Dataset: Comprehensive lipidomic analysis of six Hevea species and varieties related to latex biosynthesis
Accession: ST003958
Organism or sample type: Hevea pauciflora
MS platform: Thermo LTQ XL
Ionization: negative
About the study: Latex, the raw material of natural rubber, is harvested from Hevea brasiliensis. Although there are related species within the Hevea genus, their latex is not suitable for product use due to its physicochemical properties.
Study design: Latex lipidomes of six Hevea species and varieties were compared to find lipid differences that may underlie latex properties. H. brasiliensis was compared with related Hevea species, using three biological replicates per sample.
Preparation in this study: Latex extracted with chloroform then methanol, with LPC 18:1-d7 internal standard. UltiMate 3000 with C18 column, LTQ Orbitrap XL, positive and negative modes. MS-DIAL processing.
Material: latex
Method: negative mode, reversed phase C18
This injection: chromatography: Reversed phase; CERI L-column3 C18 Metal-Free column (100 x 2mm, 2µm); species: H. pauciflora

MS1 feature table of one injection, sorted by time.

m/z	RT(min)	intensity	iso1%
425.1	31.90	3.4e3	-
249.1	31.94	1.5e4	-
1122.3	31.94	2.8e3	-
1146.0	31.96	2.2e3	-
502.1	31.98	3.6e3	-
233.2	32.00	5.5e3	-
250.1	32.00	2.6e3	-
247.0	32.00	1.5e3	-
1262.7	32.02	2.5e3	-
425.1	32.12	2.8e3	-
642.1	32.24	3.4e3	-
233.2	32.26	7.2e3	-
250.2	32.29	3.0e3	-
249.1	32.38	1.3e4	-
277.1	32.45	1.5e3	-
1146.0	32.46	2.6e3	-
1262.7	32.46	2.1e3	-
242.9	32.50	3.0e3	-
249.1	32.55	1.1e4	28
387.0	32.62	1.6e3	-
1262.6	32.69	2.3e3	-
593.2	32.70	2.2e3	-
233.2	32.73	5.5e3	-
242.9	32.81	2.6e3	-
1122.2	32.84	2.6e3	-
641.1	32.85	1.0e4	-
214.9	32.85	3.2e3	-
1262.7	32.86	2.4e3	-
211.0	32.86	2.0e3	-
304.9	32.96	1.1e4	-
642.1	32.96	4.3e3	-
321.9	32.96	2.5e3	-
434.9	33.00	3.8e3	-
242.9	33.02	2.8e3	-
249.1	33.04	1.4e4	-
233.2	33.04	5.3e3	-
321.9	33.14	3.6e3	-
543.1	33.22	6.6e3	-
249.1	33.24	1.5e4	24
1146.0	33.31	2.0e3	-
1262.7	33.35	2.2e3	-
233.2	33.37	7.2e3	-
880.4	33.38	1.9e3	-
260.9	33.40	1.8e3	-
214.9	33.41	3.8e3	-
304.9	33.44	1.1e4	-
543.1	33.76	7.2e3	-
214.9	33.76	2.6e3	-
1146.0	33.80	2.5e3	-
211.0	33.80	2.5e3	-
250.2	33.84	2.4e3	-
1129.3	33.92	7.6e3	-
233.2	33.99	6.2e3	-
250.2	34.09	1.8e3	-
880.4	34.14	1.9e3	-
387.0	34.17	2.1e3	-
642.1	34.20	3.6e3	-
214.9	34.46	3.4e3	-
304.9	34.50	5.3e3	-
641.1	34.52	1.2e4	-
1122.3	34.56	3.1e3	-
233.2	34.60	5.9e3	-
1146.0	34.62	2.5e3	-
425.1	34.66	1.5e3	-
